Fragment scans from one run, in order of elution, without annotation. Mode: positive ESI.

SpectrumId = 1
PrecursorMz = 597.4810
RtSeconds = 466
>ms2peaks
    95.088|36
    107.087|36
    121.096|83
    137.143|70
    163.147|54
    264.272|42
    282.280|34
    287.169|100
    315.133|42
    415.347|32
    439.419|47
    441.282|34
    445.402|34
    543.488|63
    585.891|35
$$$$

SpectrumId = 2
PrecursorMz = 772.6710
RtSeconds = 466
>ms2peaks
    67.056|4
    79.054|8
    81.072|3
    83.087|2
    95.087|4
    109.103|4
    121.102|5
    123.120|3
    161.123|2
    213.162|4
    255.175|6
    263.236|4
    263.293|4
    303.312|4
    313.272|89
    314.259|5
    314.275|19
    315.281|5
    319.260|3
    337.274|91
    338.274|9
    338.290|3
    339.283|4
    417.374|2
    479.375|3
    495.396|2
    517.337|3
    574.824|3
    575.504|100
    576.502|33
    576.536|2
    577.467|3
    577.499|15
    601.503|4
    726.721|3
    753.600|4
$$$$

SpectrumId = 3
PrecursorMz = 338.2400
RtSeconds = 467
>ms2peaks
    67.054|12
    81.068|15
    94.074|7
    95.088|20
    96.089|5
    97.103|13
    107.091|6
    109.099|9
    109.111|10
    110.105|7
    123.071|6
    123.118|39
    131.088|6
    133.103|15
    135.116|10
    147.116|5
    148.123|7
    154.137|12
    163.150|8
    175.150|6
    176.151|7
    177.154|7
    227.185|7
    245.221|20
    246.210|6
    247.248|7
    263.248|10
    263.313|5
    264.226|7
    281.041|24
    298.293|10
    298.314|100
    299.313|18
    299.326|14
    319.266|14
    327.153|6
$$$$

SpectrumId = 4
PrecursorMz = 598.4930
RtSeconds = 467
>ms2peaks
    79.056|33
    107.089|56
    131.088|34
    133.102|99
    137.138|34
    149.135|66
    167.106|36
    246.227|53
    261.223|57
    263.238|35
    317.243|100
    337.282|44
    338.278|94
    341.322|78
    388.326|38
    507.456|60
    523.443|50
    525.470|42
    541.456|57
    543.476|51
    544.495|64
    582.495|51
$$$$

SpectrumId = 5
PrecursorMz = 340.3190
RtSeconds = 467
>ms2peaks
    67.056|7
    71.084|19
    88.077|26
    97.098|8
    103.074|11
    119.087|27
    135.113|9
    150.136|5
    153.023|7
    165.172|33
    174.136|6
    184.122|5
    185.100|5
    190.164|8
    195.163|9
    234.084|5
    242.253|9
    243.087|10
    265.245|9
    265.258|8
    266.247|6
    286.282|14
    298.313|100
    299.316|63
    301.049|10
    301.068|6
    323.185|35
    323.235|9
    334.816|11
$$$$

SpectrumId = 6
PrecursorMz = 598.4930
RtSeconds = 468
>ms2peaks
    95.083|72
    107.085|68
    121.100|47
    135.118|37
    147.116|60
    159.115|88
    245.226|37
    317.245|41
    337.277|71
    372.200|47
    390.331|45
    507.450|39
    525.466|91
    526.469|100
    543.498|80
    544.483|71
$$$$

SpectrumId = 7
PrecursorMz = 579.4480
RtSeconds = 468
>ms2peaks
    125.089|3
    133.013|4
    139.103|3
    147.065|2
    154.129|3
    171.117|3
    235.090|4
    253.190|2
    278.061|2
    279.000|5
    283.271|3
    325.126|5
    339.148|3
    342.185|9
    365.234|3
    411.812|2
    439.350|2
    485.298|3
    485.313|4
    525.362|3
    527.376|7
    537.237|3
    537.311|100
    538.310|52
    539.314|19
    547.337|2
    560.457|2
    561.226|2
    563.425|3
    567.282|2
$$$$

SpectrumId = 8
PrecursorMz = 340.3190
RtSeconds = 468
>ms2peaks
    172.993|8
    173.034|9
    193.041|7
    217.888|5
    221.190|10
    247.239|6
    266.262|5
    298.307|100
    299.307|12
    299.320|20
    300.886|5
    323.183|5
$$$$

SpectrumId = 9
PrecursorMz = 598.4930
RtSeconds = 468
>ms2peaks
    93.071|50
    133.091|36
    263.237|100
    314.284|40
    315.270|36
    337.274|60
    371.213|38
    507.453|50
    508.467|43
    525.458|38
    543.466|56
    544.494|40
    583.432|45
    587.651|45
$$$$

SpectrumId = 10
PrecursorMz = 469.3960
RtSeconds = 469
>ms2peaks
    74.094|6
    84.091|6
    102.129|100
    103.126|4
    109.105|6
    129.071|2
    134.089|4
    138.110|7
    149.134|3
    159.000|5
    177.022|2
    201.132|5
    204.115|3
    240.075|2
    247.171|3
    261.189|3
    263.259|4
    275.240|11
    379.306|3
    385.096|3
    388.189|4
    409.298|13
    427.196|6
    451.359|4
    455.330|3
$$$$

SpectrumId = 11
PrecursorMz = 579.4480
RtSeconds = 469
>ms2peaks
    87.047|3
    121.107|3
    125.099|3
    133.090|2
    149.049|2
    163.146|2
    173.130|4
    177.111|3
    193.131|4
    195.172|2
    341.018|8
    401.002|2
    486.317|3
    487.461|4
    497.277|4
    537.311|100
    538.310|34
    538.350|5
    539.316|11
    540.334|7
    560.508|3
    563.391|2
    565.468|2
$$$$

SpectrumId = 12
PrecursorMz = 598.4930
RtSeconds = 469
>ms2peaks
    93.067|40
    121.109|57
    163.149|44
    245.227|79
    263.234|61
    265.194|35
    299.272|32
    317.245|37
    409.337|32
    417.357|47
    507.461|44
    515.458|40
    525.475|100
    543.463|60
    545.506|34
$$$$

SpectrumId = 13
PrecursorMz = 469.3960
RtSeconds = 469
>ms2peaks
    72.080|4
    83.090|5
    102.128|100
    103.128|20
    103.136|7
    104.133|3
    145.100|3
    149.022|16
    155.101|3
    172.116|5
    251.182|3
    275.080|7
    287.198|3
    311.204|3
    334.120|3
    339.327|3
    343.277|6
    415.238|3
    416.230|2
    427.347|6
    431.286|4
    437.345|3
    451.331|6
    455.351|5
    469.390|3
$$$$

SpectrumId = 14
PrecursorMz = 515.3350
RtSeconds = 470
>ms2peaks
    135.118|2
    291.082|5
    292.081|3
    309.112|3
    347.138|15
    347.162|5
    348.151|2
    403.204|100
    404.200|10
    404.216|10
    405.199|4
    441.250|3
    459.267|53
    460.265|9
    461.275|7
    498.475|3
    515.331|20
$$$$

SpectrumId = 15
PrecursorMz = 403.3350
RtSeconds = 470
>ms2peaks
    82.075|31
    95.082|18
    110.108|79
    121.102|17
    123.118|21
    133.103|15
    135.116|14
    136.119|15
    139.077|20
    146.110|23
    161.130|100
    163.080|22
    173.141|18
    179.145|23
    181.132|48
    186.132|13
    191.175|16
    197.027|26
    197.036|31
    203.183|15
    206.159|17
    249.044|15
    254.193|14
    261.224|35
    262.070|17
    269.132|15
    280.232|17
    292.078|13
    297.256|13
    303.126|13
    307.108|18
    347.146|72
    347.173|17
    348.140|73
    367.105|13
    379.153|33
$$$$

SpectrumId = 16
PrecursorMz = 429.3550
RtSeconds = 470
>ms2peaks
    121.019|4
    123.085|12
    135.075|7
    138.093|3
    149.089|5
    149.135|3
    158.114|4
    164.085|11
    165.092|100
    166.089|4
    166.099|10
    175.114|6
    176.114|7
    177.096|23
    188.118|4
    189.128|7
    191.106|21
    205.110|6
    205.124|36
    206.131|4
    208.096|3
    220.224|3
    261.171|9
    271.213|5
    289.219|9
    303.222|8
    337.250|6
    361.310|4
    373.299|4
    387.355|4
    389.243|6
    391.361|8
    397.173|4
    401.328|8
    413.333|4
    415.318|3
$$$$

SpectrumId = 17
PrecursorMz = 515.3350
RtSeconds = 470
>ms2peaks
    177.114|3
    180.183|2
    309.087|5
    347.139|24
    348.152|4
    364.165|3
    387.214|4
    403.203|100
    404.200|16
    404.223|11
    405.200|5
    419.219|3
    426.342|3
    443.273|4
    459.247|9
    459.268|42
    460.270|22
    460.474|3
    475.285|3
    515.328|25
$$$$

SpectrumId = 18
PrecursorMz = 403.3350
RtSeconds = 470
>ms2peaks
    81.074|13
    93.072|16
    99.107|37
    109.104|58
    121.099|16
    122.106|25
    123.112|13
    132.107|20
    136.125|48
    147.116|15
    149.122|26
    158.098|19
    159.111|67
    189.172|15
    197.034|29
    213.128|14
    233.226|14
    238.902|14
    251.191|15
    261.258|41
    265.211|25
    275.271|40
    291.075|41
    292.074|56
    293.253|43
    297.219|20
    304.228|24
    315.263|21
    319.261|28
    321.281|20
    347.145|100
    347.258|18
    347.290|43
    348.151|19
    384.337|25
    388.229|21
$$$$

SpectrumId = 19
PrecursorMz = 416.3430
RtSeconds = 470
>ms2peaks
    69.038|10
    91.056|8
    95.087|11
    105.072|12
    122.075|21
    131.088|8
    139.076|10
    151.064|13
    151.078|100
    152.085|17
    154.090|10
    161.133|15
    163.066|19
    172.085|23
    179.144|9
    191.102|21
    191.113|14
    192.104|11
    205.119|19
    209.150|9
    211.068|12
    219.140|13
    220.136|11
    225.170|10
    245.233|9
    263.231|13
    277.211|10
    279.233|52
    371.281|22
    383.326|8
    398.310|8
    400.979|25
    401.340|14
    401.361|7
$$$$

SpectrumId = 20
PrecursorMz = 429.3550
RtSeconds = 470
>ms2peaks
    81.070|5
    89.062|4
    110.104|4
    121.064|11
    137.093|8
    161.098|9
    163.111|15
    164.077|5
    164.087|14
    164.116|6
    165.093|100
    166.096|23
    173.094|9
    173.200|5
    175.112|11
    190.104|5
    191.103|9
    191.114|7
    199.158|11
    205.119|10
    206.123|6
    217.110|6
    229.154|4
    233.156|5
    262.186|16
    270.192|4
    275.205|8
    289.226|4
    303.095|5
    303.220|4
    373.125|4
    374.313|6
    387.346|4
    391.360|11
    401.346|7
    410.388|6
$$$$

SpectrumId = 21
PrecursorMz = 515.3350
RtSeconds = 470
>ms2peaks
    177.108|6
    245.041|7
    263.243|5
    291.077|9
    309.098|5
    319.124|5
    331.742|4
    335.292|5
    345.188|4
    347.120|6
    347.138|12
    347.170|7
    348.153|6
    355.165|9
    375.202|4
    387.200|9
    387.222|4
    388.212|4
    403.204|100
    404.205|28
    405.217|11
    406.218|4
    419.255|16
    421.226|5
    459.246|22
    459.266|87
    459.365|5
    459.432|6
    460.267|33
    461.274|9
    461.287|4
    497.387|4
    515.333|22
$$$$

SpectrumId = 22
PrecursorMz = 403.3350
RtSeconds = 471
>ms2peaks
    95.090|14
    119.087|67
    121.099|16
    123.121|19
    135.088|46
    147.116|25
    153.091|22
    160.129|34
    162.148|35
    163.115|14
    173.140|14
    177.099|80
    181.113|16
    193.203|24
    207.143|19
    223.168|14
    243.203|13
    249.010|18
    255.242|22
    259.211|25
    262.226|30
    263.197|27
    265.216|24
    267.109|24
    279.221|44
    291.063|15
    291.243|39
    293.254|21
    303.260|19
    317.281|28
    329.128|37
    347.117|9
    347.141|100
    347.165|33
    349.244|22
    385.350|34
$$$$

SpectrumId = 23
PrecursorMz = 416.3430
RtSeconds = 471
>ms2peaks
    129.072|10
    145.102|8
    149.094|24
    149.132|10
    150.070|31
    151.077|100
    152.079|55
    153.080|20
    159.085|7
    164.081|18
    165.085|15
    181.107|7
    181.155|11
    184.069|7
    187.158|9
    191.106|41
    191.120|15
    193.115|11
    201.163|8
    223.059|16
    259.206|10
    261.224|39
    279.229|12
    293.229|12
    296.187|9
    303.235|9
    333.011|9
    374.301|8
    375.267|8
    377.168|9
    377.265|19
    378.281|8
    399.322|21
$$$$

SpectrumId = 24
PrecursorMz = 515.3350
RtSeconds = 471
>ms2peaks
    121.005|6
    163.112|8
    173.143|6
    187.031|8
    255.114|9
    282.098|4
    314.979|5
    315.166|6
    315.190|5
    331.141|8
    347.138|52
    359.174|8
    361.119|5
    363.375|5
    377.206|11
    387.212|26
    388.208|6
    389.217|4
    403.199|100
    404.210|23
    405.180|16
    405.216|8
    406.235|10
    441.255|9
    443.253|16
    443.288|12
    444.266|10
    459.246|12
    459.266|23
    459.711|8
    461.272|8
    461.291|10
    462.280|16
    462.301|5
    499.374|5
    515.340|25
$$$$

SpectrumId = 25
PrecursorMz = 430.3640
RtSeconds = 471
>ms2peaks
    119.087|4
    121.100|8
    122.065|9
    136.092|6
    137.095|5
    143.080|4
    147.116|4
    149.094|14
    155.164|5
    159.118|4
    161.091|4
    163.113|8
    164.085|24
    165.091|100
    166.099|5
    173.128|7
    187.109|6
    187.147|4
    191.108|16
    203.139|8
    205.125|18
    206.132|5
    247.165|5
    289.213|6
    289.951|4
    303.226|8
    310.667|6
    331.310|6
    345.285|10
    360.290|4
    387.324|6
    391.363|5
    403.356|4
    411.364|6
    416.358|6
    417.254|5
$$$$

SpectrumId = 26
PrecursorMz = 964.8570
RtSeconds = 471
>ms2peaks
    89.062|72
    117.091|18
    118.099|36
    133.086|100
    133.105|26
    177.114|43
    179.139|18
    199.147|47
    337.277|49
    338.280|22
    339.291|82
    340.292|56
    341.307|54
    342.317|91
    531.327|29
    532.404|21
    538.813|30
    566.648|27
    604.539|66
    605.532|24
    608.152|24
    637.472|26
    653.467|30
    671.494|21
    672.490|22
    684.341|16
    685.369|20
    687.398|17
    723.435|22
    758.620|61
    770.576|19
    888.052|18
    945.740|17
    947.030|16
    947.686|28
    962.636|21
$$$$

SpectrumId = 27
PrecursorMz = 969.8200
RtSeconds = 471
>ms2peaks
    385.216|33
    411.242|75
    428.802|41
    526.212|49
    648.278|43
    651.756|73
    671.469|67
    672.204|47
    673.524|33
    684.358|69
    685.347|100
    686.378|27
    690.393|27
    692.431|27
    800.388|27
    854.273|29
    857.960|33
    910.866|29
    967.615|30
    967.657|60
    969.820|35
$$$$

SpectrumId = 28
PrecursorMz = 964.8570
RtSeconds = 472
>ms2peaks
    73.066|39
    86.104|14
    89.058|100
    97.032|14
    111.122|32
    133.084|40
    177.108|21
    247.255|51
    319.231|13
    337.280|27
    338.287|17
    339.287|47
    339.388|22
    340.285|40
    341.300|48
    342.315|36
    353.219|17
    353.234|37
    353.320|16
    375.346|17
    486.365|14
    494.361|17
    494.415|16
    508.384|18
    603.522|18
    604.533|55
    635.489|14
    637.478|33
    653.465|20
    668.469|28
    672.485|14
    685.354|31
    685.405|37
    851.814|16
    879.695|14
    947.683|44
$$$$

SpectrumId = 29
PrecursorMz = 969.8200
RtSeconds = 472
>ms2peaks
    145.101|7
    225.146|13
    339.258|10
    353.235|7
    354.230|11
    357.163|100
    389.185|7
    454.212|10
    524.334|11
    566.363|14
    638.473|48
    638.503|8
    653.458|9
    654.487|7
    670.453|19
    684.349|8
    685.365|19
    785.552|7
    818.580|8
    821.552|33
    837.637|16
    961.032|7
    967.619|23
    967.648|9
    967.720|19
    967.817|7
$$$$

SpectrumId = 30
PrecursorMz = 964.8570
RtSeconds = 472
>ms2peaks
    89.055|44
    89.061|28
    105.071|35
    121.104|50
    129.073|22
    133.083|64
    150.135|19
    175.149|32
    262.233|43
    289.212|21
    337.275|35
    338.277|41
    339.289|83
    339.303|43
    340.296|47
    341.305|96
    342.317|42
    353.224|26
    353.275|100
    365.315|25
    599.471|20
    603.469|31
    603.513|21
    603.531|36
    603.555|32
    604.526|71
    605.537|36
    606.533|23
    635.453|20
    652.490|21
    671.482|23
    671.652|32
    708.479|29
    754.579|26
    879.632|23
    939.589|27
$$$$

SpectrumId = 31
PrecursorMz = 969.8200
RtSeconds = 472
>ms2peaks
    59.067|59
    81.071|21
    111.042|18
    155.065|22
    157.100|18
    209.133|21
    337.228|34
    353.224|74
    354.228|29
    387.267|25
    404.257|18
    467.381|23
    607.579|43
    625.438|15
    631.410|41
    636.482|22
    638.488|25
    653.473|50
    672.488|17
    673.471|57
    673.496|29
    681.469|15
    684.366|15
    685.359|53
    685.390|20
    686.375|100
    686.425|19
    688.369|21
    691.436|18
    782.711|14
    820.543|15
    923.689|17
    951.604|33
    967.339|52
    967.608|35
    967.735|39
$$$$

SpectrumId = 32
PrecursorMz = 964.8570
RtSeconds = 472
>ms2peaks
    73.031|14
    74.031|14
    79.049|41
    81.073|18
    87.050|17
    89.059|41
    97.110|12
    249.217|33
    278.220|12
    339.296|100
    340.294|75
    341.304|46
    341.317|13
    342.315|40
    353.224|58
    353.244|31
    403.220|16
    429.329|27
    492.363|19
    597.421|14
    603.536|56
    604.538|73
    604.562|20
    605.557|18
    636.430|14
    637.461|25
    648.500|18
    671.478|19
    683.375|32
    685.379|34
    779.324|33
    783.623|23
    797.552|12
    845.795|15
    850.643|13
    947.876|14
$$$$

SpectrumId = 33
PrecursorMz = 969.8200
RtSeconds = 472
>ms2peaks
    135.115|13
    174.136|13
    179.103|17
    199.024|26
    351.194|20
    353.239|35
    354.222|16
    354.237|17
    354.378|28
    525.227|18
    541.380|13
    601.206|37
    631.392|20
    637.477|51
    640.481|21
    655.485|13
    655.509|33
    667.405|20
    672.512|50
    673.502|34
    674.518|16
    684.387|18
    685.381|45
    689.502|15
    690.561|15
    691.451|22
    786.521|15
    791.391|13
    805.571|20
    806.586|19
    809.578|34
    885.674|15
    950.658|29
    956.895|13
    967.643|100
    969.807|14
$$$$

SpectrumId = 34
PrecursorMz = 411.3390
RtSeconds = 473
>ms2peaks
    74.882|68
    95.085|20
    97.103|91
    116.057|20
    123.078|26
    124.988|100
    131.077|18
    135.120|18
    159.117|66
    171.121|26
    174.108|19
    174.136|29
    175.113|20
    178.096|39
    185.132|26
    191.179|34
    221.006|45
    233.090|26
    245.192|25
    248.243|21
    252.189|53
    253.196|45
    258.223|26
    271.203|24
    272.244|20
    275.266|20
    296.171|23
    303.122|25
    313.303|38
    317.134|24
    317.216|21
    319.204|23
    356.228|29
    368.143|56
    393.355|76
    396.251|29
$$$$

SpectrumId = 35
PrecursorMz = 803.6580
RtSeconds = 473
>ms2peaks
    106.073|17
    145.100|19
    195.101|20
    261.991|19
    262.248|35
    263.251|15
    309.144|14
    311.313|14
    313.278|13
    319.262|41
    319.309|17
    446.349|21
    489.360|18
    491.368|24
    493.329|25
    493.350|20
    507.356|15
    519.417|22
    521.299|100
    521.322|26
    522.300|33
    522.346|23
    523.304|46
    523.337|91
    524.338|24
    525.336|35
    526.340|16
    545.347|21
    547.318|15
    561.407|25
    583.373|20
    624.607|14
    673.414|30
    779.667|30
    785.568|23
    801.667|15
$$$$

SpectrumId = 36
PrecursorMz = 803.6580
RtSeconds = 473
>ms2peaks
    95.085|8
    170.048|10
    182.149|8
    264.239|12
    451.323|20
    463.398|9
    497.364|8
    504.202|9
    509.384|10
    511.334|18
    521.306|100
    522.303|16
    522.323|20
    523.316|93
    523.341|41
    647.495|10
    763.300|8
    769.559|13
    785.532|10
$$$$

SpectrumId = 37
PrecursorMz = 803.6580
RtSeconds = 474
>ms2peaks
    163.110|16
    186.071|6
    220.134|15
    245.230|8
    262.234|6
    262.246|10
    263.240|10
    335.221|22
    339.288|15
    357.177|6
    381.212|11
    421.179|13
    423.260|8
    479.303|8
    517.206|7
    521.304|49
    523.325|100
    524.311|8
    525.323|12
    563.364|6
    597.539|8
    615.506|6
    645.451|6
    658.476|6
    748.468|7
    759.626|7
    803.649|14
$$$$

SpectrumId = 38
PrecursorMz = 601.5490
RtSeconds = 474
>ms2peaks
    87.047|32
    98.102|32
    107.085|83
    125.139|26
    131.087|29
    135.124|45
    159.114|45
    173.131|39
    177.131|100
    179.110|30
    193.153|37
    210.152|83
    211.149|30
    246.236|45
    279.199|32
    290.274|55
    293.210|85
    317.214|42
    317.254|62
    333.188|42
    335.256|41
    339.290|47
    341.307|30
    348.321|28
    385.336|32
    391.319|50
    411.255|33
    433.407|38
    471.314|45
    527.484|29
    544.466|32
    545.500|40
    546.502|30
    560.525|26
$$$$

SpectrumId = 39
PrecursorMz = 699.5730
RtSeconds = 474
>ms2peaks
    121.101|15
    134.092|31
    206.110|27
    269.164|18
    279.155|29
    279.239|22
    319.236|18
    329.121|17
    339.195|19
    339.298|31
    351.258|23
    353.265|16
    355.149|25
    387.197|44
    399.264|40
    403.280|18
    417.255|85
    418.260|70
    418.284|31
    421.210|18
    443.248|23
    465.375|24
    494.388|17
    519.413|17
    541.299|58
    551.498|25
    597.415|15
    599.498|16
    626.327|13
    638.514|20
    639.497|45
    640.490|35
    654.415|14
    682.492|14
    682.523|100
$$$$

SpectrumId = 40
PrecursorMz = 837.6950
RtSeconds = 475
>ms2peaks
    209.123|62
    225.132|84
    267.004|73
    268.995|69
    279.225|44
    286.127|67
    312.153|56
    361.109|47
    371.130|60
    402.253|38
    403.157|80
    479.586|47
    490.361|47
    502.309|40
    529.497|53
    563.443|44
    631.967|60
    637.462|40
    702.483|80
    703.520|62
    711.363|40
    727.033|44
    730.852|67
    733.950|36
    787.613|47
    801.776|40
    826.473|44
    827.015|100
$$$$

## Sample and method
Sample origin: Lecanicillium psalliotae
Mass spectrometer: Xevo TQ MS
Run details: strain: H35; medium: white rice
Project: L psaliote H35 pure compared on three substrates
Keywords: Hyperparasite fungi
